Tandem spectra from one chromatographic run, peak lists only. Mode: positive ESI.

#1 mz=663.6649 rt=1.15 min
{"mz_values": [607.306, 551.282, 608.293, 552.222, 495.281, 609.281, 553.267, 496.252, 631.042, 647.460],
 "intensity_values": [100.0, 62.0, 44.2, 26.1, 14.7, 7.5, 5.5, 4.5, 4.2, 3.1]}

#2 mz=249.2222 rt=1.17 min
{"mz_values": [189.004, 217.009, 231.114, 190.017],
 "intensity_values": [100.0, 16.3, 11.6, 8.4]}

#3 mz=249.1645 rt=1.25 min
{"mz_values": [189.027, 217.040, 231.094, 190.035, 232.115],
 "intensity_values": [100.0, 17.0, 16.3, 7.5, 3.6]}

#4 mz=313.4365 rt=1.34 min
{"mz_values": [295.083, 296.315, 267.098, 297.101, 257.254, 229.278, 255.195, 294.015, 268.303, 271.037, 195.022, 295.744, 276.210, 239.070, 109.053, 256.991, 277.336, 219.272, 253.156, 217.022, 283.796, 171.115],
 "intensity_values": [100.0, 45.0, 41.5, 31.2, 30.7, 26.5, 25.7, 23.4, 22.0, 20.5, 19.8, 17.2, 17.1, 17.0, 16.2, 16.1, 14.9, 14.4, 13.4, 13.4, 10.8, 10.4]}

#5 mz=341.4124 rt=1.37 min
{"mz_values": [325.025, 123.104, 322.239, 226.020, 180.063, 109.107, 292.843, 321.992, 301.067, 131.084, 312.175, 326.808, 249.866, 229.013, 136.115, 313.240, 307.838, 281.985, 243.115, 329.991, 249.136, 277.153],
 "intensity_values": [100.0, 93.4, 61.5, 59.1, 49.9, 48.9, 48.0, 42.3, 42.0, 40.1, 39.6, 37.7, 36.4, 34.4, 33.6, 33.1, 32.4, 30.9, 30.6, 30.4, 29.4, 29.3]}

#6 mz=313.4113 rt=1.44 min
{"mz_values": [257.245, 296.344, 295.907, 117.068, 302.928, 295.193, 137.123, 265.961, 253.982, 299.928, 293.773, 297.990, 243.115, 123.092, 306.022, 237.209, 165.142, 310.867, 246.022, 294.148, 278.053, 267.123],
 "intensity_values": [100.0, 89.3, 74.7, 61.3, 59.1, 58.1, 48.5, 46.7, 41.6, 38.9, 34.4, 33.4, 32.3, 29.2, 28.9, 27.2, 26.2, 25.5, 23.7, 22.9, 21.7, 21.5]}

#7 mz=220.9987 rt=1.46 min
{"mz_values": [203.090, 175.222, 188.933, 218.178, 192.039, 178.107, 178.959, 197.178, 174.835, 161.209, 121.147, 191.051, 121.984, 173.017, 135.143, 155.042],
 "intensity_values": [100.0, 73.9, 68.7, 66.4, 60.0, 36.8, 34.8, 28.8, 23.1, 17.6, 17.5, 13.0, 8.7, 5.4, 3.7, 3.6]}

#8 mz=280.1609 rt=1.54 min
{"mz_values": [180.049, 263.133, 249.107, 153.066, 181.117, 205.047, 150.085, 219.027, 243.158, 245.135, 195.937, 120.054, 226.119, 182.060],
 "intensity_values": [100.0, 16.5, 13.8, 12.1, 7.7, 6.3, 6.0, 5.2, 5.2, 5.1, 4.1, 3.7, 3.5, 3.4]}

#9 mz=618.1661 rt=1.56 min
{"mz_values": [587.022, 600.994, 599.682, 572.139, 585.889, 601.984, 551.146, 561.263, 600.206, 448.959, 554.964, 524.718, 581.242, 441.835, 598.992, 581.523, 554.018, 445.431, 590.080, 431.134, 584.892, 319.952],
 "intensity_values": [100.0, 96.0, 74.3, 66.7, 58.9, 58.8, 53.4, 48.5, 48.3, 44.6, 41.2, 41.1, 37.2, 36.9, 36.0, 35.9, 35.5, 35.4, 34.9, 33.3, 33.1, 32.8]}

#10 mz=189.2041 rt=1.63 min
{"mz_values": [164.896, 115.953, 157.455],
 "intensity_values": [100.0, 34.3, 10.2]}

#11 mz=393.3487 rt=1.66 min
{"mz_values": [268.169, 375.057, 376.028, 216.105, 186.040, 269.100, 251.122, 377.001, 369.821, 376.277, 363.017, 352.024, 233.049, 267.121, 216.947, 335.139, 375.325, 211.078, 279.203, 232.053, 166.022, 345.021],
 "intensity_values": [100.0, 84.8, 44.3, 41.8, 41.0, 39.2, 36.8, 27.6, 26.4, 21.5, 20.8, 20.6, 19.2, 18.3, 17.5, 16.1, 15.7, 14.2, 13.8, 12.9, 12.7, 12.7]}

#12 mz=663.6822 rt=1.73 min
{"mz_values": [607.324, 551.245, 608.269, 552.279, 495.209, 632.047, 630.925, 334.128, 535.016, 609.365, 654.047, 600.840, 400.024, 600.030, 640.068, 552.577, 648.398, 633.085, 584.106, 496.193, 617.021, 607.737],
 "intensity_values": [100.0, 67.6, 38.9, 20.3, 15.1, 10.4, 7.9, 7.0, 5.5, 5.0, 4.9, 4.3, 4.2, 4.1, 4.0, 3.9, 3.9, 3.8, 3.7, 3.6, 3.3, 3.3]}

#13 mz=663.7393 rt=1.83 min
{"mz_values": [607.299, 551.261, 608.293, 552.224, 630.998, 495.232, 632.069, 646.033, 553.185, 496.171, 600.052, 609.330, 644.247, 644.825],
 "intensity_values": [100.0, 66.3, 49.2, 31.5, 9.5, 8.8, 8.5, 6.6, 6.3, 5.8, 5.5, 5.2, 3.9, 3.3]}

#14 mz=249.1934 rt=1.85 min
{"mz_values": [189.020, 231.072, 217.002, 190.015],
 "intensity_values": [100.0, 13.6, 13.3, 10.7]}

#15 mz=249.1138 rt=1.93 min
{"mz_values": [189.025, 231.085, 217.005, 190.012, 203.164],
 "intensity_values": [100.0, 22.9, 22.3, 10.0, 3.3]}

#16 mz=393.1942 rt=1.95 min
{"mz_values": [375.065, 216.055, 186.045, 376.040, 233.076, 268.191, 269.131, 273.040, 376.256, 329.085, 363.057, 227.142, 187.001, 245.114, 374.279, 234.091, 213.034, 371.422, 348.027, 261.997, 217.051, 291.024],
 "intensity_values": [100.0, 67.1, 61.0, 47.1, 44.4, 33.1, 25.1, 19.9, 13.1, 12.7, 12.5, 11.4, 10.8, 10.8, 10.8, 9.7, 8.1, 7.8, 7.7, 7.6, 7.2, 6.7]}

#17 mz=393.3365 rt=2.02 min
{"mz_values": [375.034, 186.040, 216.060, 268.143, 233.074, 376.125, 363.094, 291.090, 269.118, 272.991, 370.928, 251.099, 347.956, 234.178, 213.089, 239.223, 160.030, 322.197, 347.179, 335.102, 318.041, 372.139],
 "intensity_values": [100.0, 50.4, 43.4, 42.4, 26.8, 16.8, 12.2, 12.0, 11.7, 9.4, 9.1, 7.4, 6.0, 5.6, 5.6, 5.5, 5.5, 5.5, 5.3, 5.2, 5.2, 5.1]}

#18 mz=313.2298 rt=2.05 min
{"mz_values": [267.235, 215.022, 189.093, 227.076, 294.139, 270.803, 181.959, 281.038, 252.164, 221.252, 282.742, 295.360, 111.048, 297.060, 257.047, 289.710, 258.240, 272.803, 135.025, 150.084, 177.147, 235.116],
 "intensity_values": [100.0, 93.4, 91.1, 82.3, 71.6, 70.8, 67.3, 59.5, 58.3, 56.8, 52.8, 44.3, 43.6, 43.3, 42.5, 42.3, 35.4, 31.3, 31.0, 29.9, 29.9, 27.9]}

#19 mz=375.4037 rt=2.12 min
{"mz_values": [273.026, 216.077, 274.016, 170.050, 251.156, 186.016, 329.091, 275.011, 233.088, 345.138, 217.101, 290.969, 234.084, 348.933, 346.090, 293.737, 357.962, 215.096, 314.039, 171.100, 217.959, 271.179],
 "intensity_values": [100.0, 40.9, 13.8, 13.4, 12.4, 9.0, 7.6, 5.5, 5.0, 4.6, 4.5, 4.3, 4.0, 4.0, 3.8, 3.8, 3.7, 3.6, 3.6, 3.6, 3.5, 3.5]}

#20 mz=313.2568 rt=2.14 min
{"mz_values": [296.333, 277.205, 281.813, 295.930, 189.084, 222.928, 294.058, 257.189, 295.106, 267.102, 137.050, 234.996, 276.992, 251.990, 300.818, 301.335, 252.119, 122.996, 201.990, 103.053, 123.162, 213.177],
 "intensity_values": [100.0, 82.1, 48.1, 36.1, 34.4, 26.5, 26.0, 25.4, 24.6, 24.4, 24.3, 22.0, 19.5, 18.6, 16.7, 15.2, 14.3, 13.3, 13.1, 11.8, 11.7, 11.1]}

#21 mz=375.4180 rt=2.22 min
{"mz_values": [273.037, 216.032, 274.008, 329.081, 251.155, 290.993, 355.912, 186.029, 345.128, 217.082, 293.222, 347.088, 358.931, 170.051, 359.759, 171.071, 330.107, 356.938, 215.016, 188.032, 233.095, 346.033],
 "intensity_values": [100.0, 38.3, 24.1, 13.1, 12.9, 7.7, 7.2, 6.7, 6.3, 5.9, 5.1, 4.9, 4.9, 4.6, 4.6, 4.4, 4.2, 4.1, 4.1, 4.0, 3.8, 3.8]}

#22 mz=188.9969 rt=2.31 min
{"mz_values": [115.000, 143.068, 163.883, 145.928, 159.147, 186.897, 158.022, 176.864, 131.173, 126.986],
 "intensity_values": [100.0, 81.7, 53.9, 30.6, 26.5, 26.3, 19.7, 11.7, 7.0, 6.9]}

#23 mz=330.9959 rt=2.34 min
{"mz_values": [313.257, 314.232, 295.195, 312.035, 311.124, 285.307, 285.984, 296.098, 278.140, 237.157, 221.112, 267.189, 223.139, 107.052, 284.022],
 "intensity_values": [100.0, 17.7, 11.8, 6.6, 4.4, 4.2, 4.2, 4.2, 4.1, 3.8, 3.8, 3.6, 3.3, 3.2, 3.2]}

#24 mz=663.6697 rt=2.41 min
{"mz_values": [607.302, 551.235, 608.241, 495.222, 552.208, 631.039, 609.317, 534.947, 631.872, 599.993, 633.041, 645.911, 632.081, 618.765, 551.774, 639.334, 598.865, 614.156],
 "intensity_values": [100.0, 43.7, 39.9, 16.8, 16.3, 11.8, 8.0, 7.8, 6.2, 5.4, 5.1, 4.2, 3.7, 3.6, 3.5, 3.3, 3.2, 3.1]}

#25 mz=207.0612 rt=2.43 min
{"mz_values": [120.084, 186.914, 157.879, 177.063, 189.010, 149.084, 188.211, 162.959, 133.990, 159.146, 189.220, 190.991, 175.053, 187.078, 187.954, 195.080],
 "intensity_values": [100.0, 76.8, 74.6, 63.9, 60.1, 51.3, 51.3, 47.9, 43.0, 36.5, 31.7, 29.6, 14.2, 12.3, 10.0, 6.6]}

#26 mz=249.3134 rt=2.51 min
{"mz_values": [189.005, 190.004, 216.966, 231.068, 165.138],
 "intensity_values": [100.0, 14.6, 11.3, 11.1, 6.5]}

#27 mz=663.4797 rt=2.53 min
{"mz_values": [607.271, 551.233, 608.271, 552.218, 495.235, 609.244, 631.054, 600.047, 654.295, 646.040, 647.383, 644.157, 632.042, 607.818, 633.039, 588.246, 605.248, 552.397, 534.884, 399.985, 616.925, 553.451],
 "intensity_values": [100.0, 77.7, 32.7, 24.8, 13.2, 7.7, 7.2, 5.9, 5.9, 5.1, 5.0, 4.7, 4.5, 3.9, 3.7, 3.7, 3.6, 3.6, 3.4, 3.3, 3.3, 3.3]}

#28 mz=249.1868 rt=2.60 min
{"mz_values": [189.045, 231.077, 217.003, 190.043, 203.190],
 "intensity_values": [100.0, 16.2, 13.2, 8.5, 3.6]}

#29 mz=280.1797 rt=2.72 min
{"mz_values": [180.042, 153.068, 182.091, 181.037, 249.068, 248.152, 147.968, 263.058, 150.038, 147.165, 264.015, 261.205, 243.116, 231.113, 219.901, 218.972, 220.087, 189.034],
 "intensity_values": [100.0, 17.9, 16.7, 12.2, 7.2, 5.4, 4.8, 4.6, 4.5, 4.2, 4.2, 4.0, 4.0, 3.9, 3.9, 3.5, 3.3, 3.1]}

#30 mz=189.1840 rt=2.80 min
{"mz_values": [158.897, 164.982, 176.958, 159.170, 163.956, 128.917],
 "intensity_values": [100.0, 85.1, 22.9, 9.8, 6.7, 6.2]}

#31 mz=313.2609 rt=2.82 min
{"mz_values": [296.298, 294.082, 295.862, 269.061, 295.118, 137.103, 177.991, 286.337, 254.012, 111.120, 214.147, 177.149, 216.209, 122.897, 239.127, 225.053, 124.966, 189.148, 280.116, 234.834, 230.959, 280.911],
 "intensity_values": [100.0, 80.2, 68.1, 67.0, 60.7, 42.8, 42.7, 42.3, 34.5, 34.0, 33.9, 32.8, 30.1, 30.0, 29.7, 26.8, 24.1, 23.1, 21.6, 20.5, 17.3, 17.2]}

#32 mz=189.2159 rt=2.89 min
{"mz_values": [155.838, 114.990, 144.178, 165.207, 171.928, 160.021, 145.988, 170.142, 142.918, 131.011, 149.046],
 "intensity_values": [100.0, 96.7, 79.5, 74.9, 65.7, 50.5, 49.5, 31.1, 12.3, 11.8, 7.5]}

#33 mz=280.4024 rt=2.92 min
{"mz_values": [180.078, 182.058, 153.128, 235.053, 263.328, 218.955, 205.074, 154.043, 249.099, 248.015, 181.038, 124.991, 236.085, 264.172, 120.067, 243.167, 191.067, 245.085, 166.084, 252.292, 264.957, 148.050],
 "intensity_values": [100.0, 17.7, 14.5, 9.6, 9.3, 7.8, 7.4, 7.3, 5.8, 4.6, 4.6, 4.3, 4.2, 3.8, 3.8, 3.7, 3.6, 3.5, 3.4, 3.4, 3.4, 3.4]}

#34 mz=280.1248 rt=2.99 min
{"mz_values": [180.052, 263.160, 153.120, 230.241, 182.106, 219.040, 261.951, 260.918, 148.106, 250.039, 234.932, 204.963, 234.010, 193.208, 252.059, 164.087, 206.206, 220.892, 237.933, 255.946, 177.100, 149.012],
 "intensity_values": [100.0, 16.5, 15.7, 13.0, 10.5, 9.6, 8.0, 6.7, 6.5, 6.3, 5.7, 5.5, 5.3, 5.0, 4.7, 4.6, 4.6, 4.2, 3.8, 3.4, 3.3, 3.1]}

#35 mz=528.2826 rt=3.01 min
{"mz_values": [496.017, 496.998, 468.031, 436.022, 498.047, 510.006, 508.990, 498.900, 469.065, 437.009, 338.191, 468.243, 511.029, 483.860, 491.065, 483.068, 464.223, 446.981, 469.983, 501.582, 481.897, 432.020],
 "intensity_values": [100.0, 68.9, 39.8, 39.6, 34.4, 32.3, 31.7, 27.4, 23.3, 22.8, 21.1, 21.0, 19.4, 18.2, 17.3, 16.8, 16.7, 15.3, 14.0, 13.9, 13.8, 13.0]}

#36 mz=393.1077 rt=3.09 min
{"mz_values": [216.047, 375.081, 268.104, 269.181, 374.128, 186.030, 267.116, 149.036, 335.197, 249.105, 365.071, 335.942, 363.206, 292.135, 233.026, 369.972, 279.174, 371.396, 334.051, 187.058, 150.054, 359.184],
 "intensity_values": [100.0, 71.6, 40.8, 30.8, 30.4, 30.3, 26.3, 24.7, 24.4, 20.0, 16.7, 14.8, 14.7, 14.7, 14.6, 14.2, 14.1, 13.1, 12.0, 11.7, 11.2, 10.7]}

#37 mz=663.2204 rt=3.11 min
{"mz_values": [607.279, 551.257, 608.256, 552.243, 495.192, 630.999, 632.044, 496.216, 646.274, 600.024, 399.902, 586.802, 552.522, 647.239, 502.840, 607.870],
 "intensity_values": [100.0, 61.8, 32.7, 27.9, 17.1, 12.8, 10.8, 9.2, 5.1, 4.8, 4.7, 3.8, 3.5, 3.4, 3.1, 3.0]}

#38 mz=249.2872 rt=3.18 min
{"mz_values": [189.046, 217.045, 231.051, 190.016, 221.054, 222.165],
 "intensity_values": [100.0, 15.7, 15.2, 13.5, 4.3, 3.3]}

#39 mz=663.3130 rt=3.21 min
{"mz_values": [607.283, 551.248, 608.274, 552.220, 631.100, 495.172, 617.039, 496.183, 632.029, 629.942, 549.292, 406.063, 552.342, 534.977, 607.575, 552.960, 642.098, 399.939, 429.431, 643.678],
 "intensity_values": [100.0, 56.9, 33.9, 21.9, 11.8, 7.7, 7.2, 5.2, 4.5, 4.4, 4.2, 4.1, 4.0, 3.8, 3.6, 3.5, 3.4, 3.2, 3.1, 3.0]}

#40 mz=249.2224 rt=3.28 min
{"mz_values": [189.036, 216.982, 231.101, 190.080, 232.077],
 "intensity_values": [100.0, 15.1, 14.1, 9.5, 3.6]}

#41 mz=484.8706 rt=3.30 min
{"mz_values": [456.078, 452.999, 454.074, 356.996, 467.127, 454.963, 458.002, 421.069, 437.082, 354.022, 410.077, 468.045, 457.040, 397.102, 343.116, 473.336, 352.058, 450.985, 432.304, 465.125, 395.053, 466.151],
 "intensity_values": [100.0, 62.1, 54.4, 48.7, 46.8, 37.5, 31.9, 25.4, 25.2, 23.4, 21.8, 20.0, 18.5, 17.4, 17.3, 17.3, 17.2, 16.6, 16.2, 16.1, 15.1, 14.6]}

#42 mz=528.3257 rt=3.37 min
{"mz_values": [496.004, 468.020, 435.987, 468.978, 496.895, 511.011, 497.877, 512.044, 509.125, 500.064, 465.054, 483.898, 470.235, 437.104, 510.162, 289.037, 495.018, 481.858, 481.054, 497.076, 453.015, 509.967],
 "intensity_values": [100.0, 67.0, 63.4, 38.6, 33.7, 33.5, 25.6, 21.2, 21.1, 19.9, 17.9, 16.5, 16.3, 15.9, 15.7, 15.4, 15.1, 14.9, 14.5, 13.9, 13.0, 12.8]}

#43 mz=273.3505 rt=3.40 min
{"mz_values": [143.982, 255.179, 246.050, 245.192, 258.017, 260.772, 121.022, 254.076, 256.031, 257.022, 254.940, 143.040, 237.128, 227.085, 219.053, 233.023, 246.722, 215.836, 200.178, 239.022, 199.053, 225.897],
 "intensity_values": [100.0, 93.0, 89.5, 79.6, 68.4, 64.3, 50.9, 46.9, 45.3, 43.5, 40.5, 38.0, 37.4, 34.4, 33.1, 32.2, 32.1, 31.7, 31.6, 31.2, 28.0, 26.2]}

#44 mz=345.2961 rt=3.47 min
{"mz_values": [313.075, 169.056, 314.060, 327.076, 328.128],
 "intensity_values": [100.0, 22.1, 21.3, 8.7, 4.4]}

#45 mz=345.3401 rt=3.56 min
{"mz_values": [313.076, 327.121, 314.062, 295.105, 328.041, 201.046, 209.050, 169.141, 296.329],
 "intensity_values": [100.0, 22.4, 18.4, 8.2, 6.2, 4.3, 3.5, 3.2, 3.1]}

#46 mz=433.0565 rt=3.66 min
{"mz_values": [415.043, 255.994, 288.992, 416.090, 386.992, 417.174, 414.006, 355.007, 182.021, 403.956, 414.258, 257.007, 385.092, 403.006, 388.198, 206.982, 390.069, 398.093, 405.046, 373.144, 401.895, 274.019],
 "intensity_values": [100.0, 65.0, 32.7, 24.5, 20.8, 16.2, 15.7, 14.0, 13.5, 11.1, 9.8, 9.0, 8.8, 8.4, 8.1, 7.7, 7.2, 7.0, 6.3, 6.3, 6.3, 6.1]}

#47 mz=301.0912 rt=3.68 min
{"mz_values": [283.072, 284.089, 282.102, 292.053],
 "intensity_values": [100.0, 14.7, 11.9, 3.4]}

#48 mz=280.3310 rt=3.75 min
{"mz_values": [180.040, 153.137, 181.095, 182.107, 252.099, 147.931, 205.145, 253.154, 230.099, 263.265, 249.037, 138.026, 143.116, 150.039, 245.271, 236.920, 234.916, 264.223, 220.085, 167.036, 206.931, 148.145],
 "intensity_values": [100.0, 18.4, 16.0, 10.4, 9.6, 9.5, 8.2, 7.4, 7.3, 6.5, 6.0, 5.8, 5.5, 5.4, 5.3, 5.1, 5.0, 4.9, 4.8, 4.8, 4.8, 4.4]}

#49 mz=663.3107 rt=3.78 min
{"mz_values": [607.255, 551.245, 608.238, 552.272, 495.234, 630.992, 631.965, 617.047, 634.888, 615.036, 496.231, 574.116, 607.803, 615.990, 619.062, 646.145, 599.099, 576.554, 600.664, 643.827, 647.290, 644.050],
 "intensity_values": [100.0, 71.6, 32.3, 28.1, 16.6, 11.7, 10.4, 9.9, 8.2, 6.6, 6.2, 6.1, 5.9, 5.2, 5.1, 5.1, 5.0, 5.0, 4.8, 4.7, 4.6, 4.5]}

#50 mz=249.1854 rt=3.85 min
{"mz_values": [189.016, 216.987, 231.117, 190.030, 232.075],
 "intensity_values": [100.0, 14.3, 10.4, 7.1, 5.2]}

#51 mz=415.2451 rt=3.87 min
{"mz_values": [177.065, 397.104, 397.967, 133.091, 396.100, 327.213, 387.021, 385.945, 356.872, 221.154, 356.078, 386.274, 219.135, 227.035, 381.063, 302.054, 365.115, 399.218, 282.073, 323.073, 404.932, 350.924],
 "intensity_values": [100.0, 82.9, 56.6, 55.9, 50.1, 50.0, 41.6, 41.5, 41.5, 36.3, 34.8, 34.7, 33.4, 30.9, 29.7, 29.6, 28.7, 27.9, 27.8, 27.6, 26.9, 26.2]}

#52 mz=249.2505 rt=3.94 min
{"mz_values": [189.027, 231.128, 217.011, 190.028, 232.105, 221.074],
 "intensity_values": [100.0, 22.0, 20.1, 8.9, 3.6, 3.4]}

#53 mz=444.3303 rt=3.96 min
{"mz_values": [426.191, 427.105, 425.066, 310.106, 399.090, 407.058, 413.129, 312.101, 385.036, 408.022, 428.215, 400.199, 206.001, 411.866, 340.873, 252.007, 366.237, 416.027, 300.174, 329.014, 368.828, 403.843],
 "intensity_values": [100.0, 95.2, 93.1, 74.5, 43.1, 41.9, 41.7, 39.2, 39.1, 37.9, 35.3, 32.9, 31.3, 29.8, 28.0, 27.2, 25.6, 23.8, 23.7, 22.8, 22.5, 21.2]}

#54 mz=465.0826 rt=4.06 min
{"mz_values": [436.081, 447.021, 448.136, 437.058, 178.044, 256.093, 214.035, 420.098, 446.029, 449.104, 438.088, 418.105, 433.149, 419.119, 430.013, 332.116, 443.329, 321.118, 292.083, 416.922, 433.915, 321.972],
 "intensity_values": [100.0, 40.3, 39.9, 32.0, 31.3, 30.9, 28.3, 24.7, 23.8, 23.6, 22.6, 18.7, 17.0, 16.9, 15.6, 15.6, 15.1, 14.4, 12.6, 12.5, 12.2, 11.3]}

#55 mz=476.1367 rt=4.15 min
{"mz_values": [459.187, 460.164, 457.011, 416.191, 458.030, 253.956, 447.039, 448.336, 432.123, 428.845, 438.334, 338.240, 474.356, 439.187, 362.031, 431.188, 468.709, 352.959, 417.243, 247.928, 416.920, 430.774],
 "intensity_values": [100.0, 18.9, 18.6, 16.1, 12.1, 10.5, 8.2, 6.9, 6.7, 5.0, 4.9, 4.9, 4.9, 4.8, 4.8, 4.8, 4.8, 4.7, 4.6, 4.6, 4.6, 4.6]}

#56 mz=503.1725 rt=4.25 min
{"mz_values": [471.037, 485.984, 484.242, 485.084, 470.048, 458.076, 475.271, 456.027, 474.135, 473.126, 444.136, 457.201, 459.205, 487.047, 458.994, 265.039, 291.951, 368.969, 486.562, 281.916, 177.051, 466.184],
 "intensity_values": [100.0, 99.3, 95.0, 75.8, 60.1, 51.4, 50.8, 49.9, 46.6, 46.1, 46.0, 44.1, 41.2, 40.2, 40.1, 40.0, 39.8, 39.5, 38.5, 37.9, 36.7, 36.2]}

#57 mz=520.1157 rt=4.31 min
{"mz_values": [503.232, 504.152, 502.077, 500.974, 445.093, 473.291, 290.023, 511.420, 464.135, 349.009, 472.054, 374.987, 460.025, 496.992, 352.086, 483.937, 494.103, 453.979, 484.991, 500.228, 393.093, 457.056],
 "intensity_values": [100.0, 17.8, 15.6, 10.6, 9.4, 8.7, 7.9, 7.8, 6.8, 6.5, 6.0, 5.7, 5.7, 5.7, 5.5, 5.4, 5.4, 5.1, 5.1, 4.9, 4.8, 4.6]}

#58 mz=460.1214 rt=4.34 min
{"mz_values": [443.162, 415.186, 444.181, 425.117, 416.193, 205.105, 336.998, 177.093, 442.095, 441.230, 249.091, 424.460, 371.126, 283.071, 251.040, 426.120, 413.057],
 "intensity_values": [100.0, 57.6, 16.3, 15.6, 14.1, 7.6, 5.7, 5.5, 5.3, 4.8, 4.6, 3.8, 3.5, 3.4, 3.3, 3.3, 3.2]}

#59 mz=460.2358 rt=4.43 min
{"mz_values": [443.181, 444.138, 442.097, 416.073, 415.252, 429.929, 441.148, 290.918, 395.940, 385.922, 429.064, 425.095, 362.086, 424.789, 316.053, 424.127, 350.053, 412.929, 309.380, 433.953, 383.185, 412.259],
 "intensity_values": [100.0, 56.5, 32.4, 31.3, 30.7, 25.9, 25.9, 19.7, 17.9, 16.0, 13.9, 13.6, 13.3, 12.8, 12.7, 12.5, 12.1, 11.7, 11.4, 11.2, 11.1, 11.0]}

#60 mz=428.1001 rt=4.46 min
{"mz_values": [409.225, 426.244, 364.919, 368.988, 411.256, 411.060, 410.173, 402.157, 401.046, 404.769, 408.111, 382.933, 398.966, 254.082, 261.053, 411.897, 397.033, 384.336, 383.123, 247.008, 417.129, 369.938],
 "intensity_values": [100.0, 84.6, 40.2, 34.9, 33.9, 31.2, 30.3, 29.8, 28.9, 28.9, 24.7, 24.7, 23.4, 23.1, 22.5, 21.8, 21.6, 21.4, 20.5, 20.3, 19.8, 19.5]}

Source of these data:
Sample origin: Fungi
Instrument: amaZon X
Preparation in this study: Crude extracts of fungal strains in pure culture analysed by UPLC-ESI-MS/MS on an amaZon X ion trap.
Material: crude extract of pure fungal culture
Setting: root endosphere isolate
Method: UPLC-ESI-MS/MS, amaZon X
Study: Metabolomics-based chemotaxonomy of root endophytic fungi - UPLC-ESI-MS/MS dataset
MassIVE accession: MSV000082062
